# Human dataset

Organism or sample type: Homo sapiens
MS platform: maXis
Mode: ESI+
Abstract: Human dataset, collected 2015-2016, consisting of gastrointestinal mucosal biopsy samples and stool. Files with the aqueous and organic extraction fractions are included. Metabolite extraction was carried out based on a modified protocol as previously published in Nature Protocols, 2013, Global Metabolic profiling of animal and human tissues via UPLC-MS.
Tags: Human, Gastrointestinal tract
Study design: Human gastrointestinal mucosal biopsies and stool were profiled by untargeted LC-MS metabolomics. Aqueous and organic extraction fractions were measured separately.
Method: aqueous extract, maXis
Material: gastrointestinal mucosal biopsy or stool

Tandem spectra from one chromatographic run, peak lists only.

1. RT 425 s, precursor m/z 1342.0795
dominant	110.0712; 120.0802; 129.1007; 136.0755; 138.0510; 152.0530; 159.0906; 204.0848; 284.1210; 684.8627
intermediate	112.0504; 140.0687; 168.0650; 169.0978; 186.0743; 187.1427; 189.1212; 191.1146; 217.1307; 226.1169; 275.1644; 324.1288; 366.1393; 446.2359; 581.2834; 685.3686; 685.6219; 874.7629; 912.4739; 912.8290; 913.1810; 1023.5218; 1284.4044; 1318.2500; 1326.5707; 1332.1514

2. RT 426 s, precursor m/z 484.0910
dominant	158.9756; 160.9725; 275.0369; 277.0346
intermediate	129.0688; 276.0398
minor	125.0051; 127.0492; 133.0630; 135.1162; 138.0130; 141.0151; 159.0274; 159.9795; 175.1490; 177.0377; 196.9907; 198.9958; 211.2062; 240.0730; 248.0994; 275.1105; 277.0758; 278.0391; 279.0340; 356.6762; 373.1017; 424.1952

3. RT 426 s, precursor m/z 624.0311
dominant	622.0295
intermediate	540.0054
minor	393.9695; 455.9871; 475.9933; 477.9870; 558.0146

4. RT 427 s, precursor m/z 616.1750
dominant	557.1613; 616.1760
intermediate	558.1641; 614.1802
minor	110.0671; 129.0972; 133.0607; 149.1317; 152.0559; 153.1025; 185.0857; 197.0505; 199.1489; 204.1081; 216.1838; 227.0853; 243.2080; 245.9873; 282.6893; 287.2395; 318.1123; 331.9557; 414.7742; 487.7946; 497.3681; 498.1513; 499.1505; 540.0035; 542.8084; 555.1567; 556.2285; 557.0693; 559.1605; 560.1725; 589.3127; 599.1661

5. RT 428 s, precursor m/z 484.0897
dominant	129.0689; 158.9755; 160.9717; 275.0398
intermediate	159.9797; 277.0340
minor	91.0516; 110.0358; 115.0545; 122.1017; 122.9974; 130.0709; 131.0687; 136.0629; 141.0181; 159.1553; 161.9746; 162.0245; 162.9678; 192.0465; 196.9908; 197.9976; 204.8899; 212.0332; 235.1415; 248.0024; 278.0411; 280.0218; 282.0713; 293.0599; 313.1013; 348.1049; 359.2675; 389.2256; 399.0999; 477.9359

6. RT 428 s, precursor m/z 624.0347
dominant	622.0293
intermediate	540.0051
minor	475.9925; 477.9883; 558.0161

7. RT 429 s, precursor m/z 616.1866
dominant	557.1724; 616.1866
intermediate	558.1746
minor	498.1556; 555.1760; 559.1761; 614.1904

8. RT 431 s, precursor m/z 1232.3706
dominant	129.1045; 615.1782; 616.1828; 617.1851
intermediate	120.0816; 136.0767; 159.0924; 169.0992; 185.1647; 189.1199; 201.1219; 211.1472; 226.1579; 249.1276; 571.1956; 572.1958; 599.3317; 685.1298; 1232.3690
minor	104.0571; 138.0586; 172.0771; 173.1139; 185.0984; 204.0886; 235.1086; 244.0990; 266.1704; 348.1604; 452.2254; 631.5996; 641.3396; 730.8998; 731.4023; 764.6683; 780.7384

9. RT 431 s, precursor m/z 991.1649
dominant	102.0570; 110.0728; 120.0831; 129.1032; 130.0664; 136.0773; 159.0929; 183.1516; 187.1462; 200.1440; 201.1236; 227.1067; 256.1330; 259.0982; 341.2227; 616.1826
intermediate	145.0616; 157.1024; 173.0957; 183.1138; 185.0913; 187.1124; 195.1127; 211.1467; 212.1107; 213.0912; 216.1003; 228.1349; 244.0980; 245.1361; 249.1185; 265.1212; 312.1562; 484.2192; 617.1932; 795.4085

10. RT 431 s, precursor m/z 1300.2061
dominant	120.0826; 129.1040; 136.0772; 204.1370; 235.0254; 315.1354; 393.0991; 522.1404; 616.1823; 794.4210; 907.4992; 908.5073; 1020.5918; 1091.6254
intermediate	110.0717; 183.1512; 185.1278; 187.1097; 189.1261; 211.1474; 221.1320; 242.1571; 243.1387; 249.1265; 284.2008; 308.0925; 317.2214; 326.1764; 517.3036; 525.2818; 617.1819; 631.3523; 795.4142; 796.4218; 1021.5978; 1092.6365

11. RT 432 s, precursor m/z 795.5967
dominant	110.0721; 120.0828; 129.1042; 136.0771; 159.0932; 171.1145
intermediate	102.0560; 119.0498; 130.0658; 132.0837; 141.1020; 153.1049; 157.1338; 183.1145; 183.1516; 185.1658; 186.1264; 199.1094; 200.1414; 201.1254; 211.1476; 214.1589; 215.1418; 217.0960; 226.1205; 231.1224; 240.1405; 242.1514; 243.1400; 244.0968; 261.0910; 284.2024; 297.1647; 341.2259; 433.1714; 616.1882

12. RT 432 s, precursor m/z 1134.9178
dominant	120.0781; 136.0723; 183.1453; 204.1298; 223.0153; 326.1648; 433.1510; 794.3888
intermediate	114.0517; 122.0237; 129.0993; 177.9951; 183.0715; 185.1252; 195.0202; 211.1396; 221.1226; 242.1461; 244.0874; 258.1033; 280.1225; 284.1906; 315.1247; 317.2133; 320.0669; 336.0600; 388.2482; 428.2043; 454.2228; 631.3289; 795.3967; 907.4707; 1020.5533; 1021.5573; 1091.5917; 1092.5929

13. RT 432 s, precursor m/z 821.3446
dominant	110.0682; 120.0777; 129.0992; 136.0720; 159.0884
intermediate	102.0524; 130.0616; 137.0760; 143.0771; 143.1140; 171.1113; 183.1435; 187.1385; 197.1233; 199.0689; 200.1363; 201.1159; 209.0899; 211.1379; 212.1006; 215.1320; 217.1290; 226.1123; 227.0649; 235.1388; 238.1114; 240.1243; 244.0905; 256.1206; 259.0913; 270.0891; 279.0902; 302.0893; 569.2698; 616.1645; 617.1672

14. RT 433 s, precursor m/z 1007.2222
dominant	120.0775; 129.0986; 136.0713; 259.1036; 616.1630; 823.4859; 823.9941
intermediate	130.0469; 159.0872; 169.0902; 183.1431; 186.0860; 186.1216; 187.0676; 198.0828; 199.0671; 201.1184; 207.1089; 213.1531; 215.1326; 216.0933; 228.1265; 242.1456; 244.0869; 277.1154; 356.1382; 617.1588; 716.4331; 773.4595; 824.5018; 840.3771; 861.4895; 889.4975; 889.5366; 939.5502; 953.4700

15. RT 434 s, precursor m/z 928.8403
dominant	120.0779; 129.0990; 136.0725; 183.1448; 223.0155; 244.0866; 284.1915; 315.1233; 326.1641; 631.3270; 794.3893
intermediate	137.0748; 157.1297; 171.1086; 177.9943; 183.0726; 185.1240; 195.0217; 199.1762; 204.1298; 211.1396; 221.1229; 242.1434; 249.1182; 313.1816; 336.0615; 346.1700; 407.1484; 428.2046; 433.1519; 478.1845; 517.2876; 525.2568; 795.3906; 907.4739; 908.4788

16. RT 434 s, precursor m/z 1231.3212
dominant	159.0883; 615.1556; 616.1616; 617.1628; 1231.3198
intermediate	110.0687; 120.0787; 121.0808; 129.0654; 129.0992; 130.1022; 136.0716; 143.1149; 157.1294; 201.1196; 204.0811; 207.1192; 226.1162; 226.1476; 243.1387; 253.0933; 256.1530; 278.1043; 284.1168; 284.1898; 340.1624; 358.1770; 375.1869; 431.2198; 571.1681; 572.1723; 583.2903; 638.3392; 650.9723; 656.5865; 781.0565

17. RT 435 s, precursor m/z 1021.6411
dominant	120.0796; 129.1023; 136.0748; 183.1483; 204.1328; 223.0190; 244.0925; 315.1273; 794.3991
intermediate	122.0254; 137.0786; 171.1102; 177.9985; 183.0749; 185.1271; 195.0252; 211.1421; 221.1284; 227.1746; 242.1490; 249.1234; 284.1959; 313.1844; 317.2170; 326.1688; 336.0671; 355.2332; 426.2736; 428.2139; 433.1565; 454.2268; 525.2631; 591.2734; 631.3379; 795.4070; 907.4901

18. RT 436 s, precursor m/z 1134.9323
dominant	120.0806; 129.1012; 136.0751; 204.1339; 223.0191; 242.1478; 244.0902; 326.1693; 336.0677; 631.3417; 794.4020; 907.4824
intermediate	110.0708; 171.1098; 178.0000; 183.0742; 183.1474; 185.1253; 195.0244; 211.1433; 231.1129; 315.1292; 316.1279; 317.2189; 388.2550; 426.2642; 428.2090; 433.1547; 454.2271; 592.2773; 616.1724; 795.4052; 908.4944; 1020.5693; 1021.5699; 1091.6079

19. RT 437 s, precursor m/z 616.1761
dominant	557.1631; 616.1763
intermediate	558.1650
minor	498.1488; 555.1656; 556.1697; 559.1689; 614.1799

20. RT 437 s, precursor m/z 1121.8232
dominant	120.0797; 129.1010; 136.0744; 183.1474; 204.1340; 211.1423; 217.0624; 242.1483; 244.0910; 284.1957; 314.1162; 315.1288; 326.1703; 454.2311; 525.2652; 631.3391; 741.3211; 794.4034; 907.4866; 908.4889; 1020.5712; 1091.6140; 1092.6162
intermediate	286.1185; 313.1844; 317.2183; 388.2527; 428.2107; 429.1806; 455.2290; 478.1891; 517.2969; 591.2778; 616.1768; 795.4050; 1021.5757

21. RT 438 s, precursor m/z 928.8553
dominant	120.0796; 129.1010; 136.0745; 183.1479; 223.0194; 242.1478; 244.0908; 315.1276; 326.1699; 794.4046
intermediate	110.0706; 114.0531; 157.1329; 171.1120; 185.1287; 204.1330; 211.1420; 221.1283; 240.1361; 249.1216; 284.1973; 298.1025; 313.1820; 346.1743; 355.2342; 407.1553; 426.2674; 428.2143; 454.2330; 478.1877; 525.2659; 616.1767; 631.3372; 795.4025; 907.4874; 908.4943

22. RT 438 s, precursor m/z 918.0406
dominant	120.0797; 129.1016; 136.0746; 183.1482; 204.1326; 244.0922; 315.1288; 326.1695; 794.4025; 795.4087; 907.4879
intermediate	110.0711; 157.1323; 171.1119; 185.1269; 199.1793; 201.0684; 211.1430; 215.1380; 217.0639; 221.1264; 242.1482; 278.1131; 284.1953; 313.1857; 314.1153; 316.1303; 407.1539; 426.2685; 428.2122; 454.2299; 478.1907; 525.2664; 591.2765; 631.3371; 908.4908

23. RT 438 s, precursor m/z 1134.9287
dominant	120.0796; 129.1018; 136.0736; 183.1483; 204.1325; 217.0624; 223.0198; 244.0914; 258.1060; 315.1273; 326.1683; 454.2258; 525.2654; 616.1757; 617.1766; 631.3383; 794.4037; 795.4075; 907.4861; 1020.5679; 1091.6068; 1092.6143
intermediate	157.1341; 185.1263; 211.1418; 221.1267; 242.1493; 313.1846; 314.1179; 388.2528; 428.2137; 429.1802; 591.2763; 741.3247; 908.4883; 1021.5815

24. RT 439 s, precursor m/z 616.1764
dominant	557.1628; 616.1770
intermediate	558.1656
minor	498.1480; 555.1674; 556.1669; 559.1675; 614.1796

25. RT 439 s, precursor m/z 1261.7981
dominant	120.0804; 129.1011; 136.0741; 204.1328; 244.0913; 314.1149; 315.1268; 326.1696; 454.2277; 525.2648; 631.3375; 741.3248; 794.4029; 795.4099; 907.4880; 908.4910; 1020.5690; 1021.5766; 1091.6084
intermediate	183.1490; 211.1420; 217.0622; 242.1486; 286.1200; 317.2166; 327.1729; 388.2538; 428.2120; 429.1798; 517.2961; 542.2258; 616.1780; 632.3414; 670.2866; 742.3270; 1092.6132

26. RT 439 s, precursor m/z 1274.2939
dominant	120.0798; 129.1006; 136.0765; 183.1494; 204.1337; 314.1130; 315.1269; 326.1693; 327.1720; 428.2130; 454.2295; 615.1659; 616.1724; 617.1801; 741.3235; 794.4046; 795.4062; 907.4875; 908.4904; 1021.5784; 1091.6072; 1231.3469
intermediate	200.1021; 217.0604; 223.0188; 244.0939; 286.1175; 317.2112; 429.1773; 517.2912; 525.2635; 591.2770; 631.3383; 909.4967; 1020.5705; 1232.3555

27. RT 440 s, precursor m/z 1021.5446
dominant	120.0800; 129.1013; 136.0749; 157.1324; 183.1474; 201.1228; 204.1344; 221.1269; 242.1493; 244.0921; 284.1981; 313.1850; 326.1703; 616.1777; 794.4021
intermediate	110.0700; 171.1113; 173.0725; 211.1421; 223.0200; 233.1635; 258.1073; 265.1186; 286.1202; 314.1160; 315.1287; 346.1758; 353.1784; 357.1782; 407.1570; 454.2317; 478.1901; 631.3406; 795.4033; 907.4901; 908.4910

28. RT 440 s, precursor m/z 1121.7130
dominant	120.0803; 129.1019; 136.0752; 183.1479; 204.1338; 244.0920; 314.1152; 315.1286; 326.1707; 388.2527; 454.2291; 525.2652; 631.3403; 794.4041; 795.4075; 907.4874; 1020.5726; 1021.5741; 1091.6094
intermediate	157.1329; 173.0746; 185.1279; 201.0677; 211.1429; 217.0634; 242.1495; 284.1951; 286.1208; 317.2173; 428.2125; 429.1796; 478.1912; 591.2730; 741.3271; 908.4893; 1092.6121

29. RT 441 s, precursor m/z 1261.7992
dominant	120.0801; 136.0745; 204.1331; 314.1157; 315.1285; 326.1701; 454.2283; 525.2659; 616.1768; 631.3388; 741.3220; 794.4035; 795.4048; 907.4876; 908.4914; 1020.5740; 1091.6086
intermediate	129.1015; 183.1476; 211.1433; 242.1489; 244.0908; 286.1213; 317.2178; 327.1726; 343.1971; 427.1983; 428.2125; 429.1778; 455.2313; 517.2990; 542.2252; 638.3491; 742.3242; 1021.5741; 1092.6150

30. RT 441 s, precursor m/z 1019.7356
dominant	120.0796; 121.0818; 129.1015; 136.0739; 183.1482; 185.1274; 204.1336; 211.1420; 242.1490; 244.0909; 258.1105; 314.1147; 315.1321; 326.1685; 407.1541; 616.1757; 631.3381; 794.4064; 795.4096; 907.4926
intermediate	110.0698; 157.1312; 171.1102; 200.1073; 215.1384; 223.0205; 229.1170; 240.1342; 259.1097; 264.1450; 284.1956; 343.1971; 421.1794; 428.2119; 454.2289; 525.2663
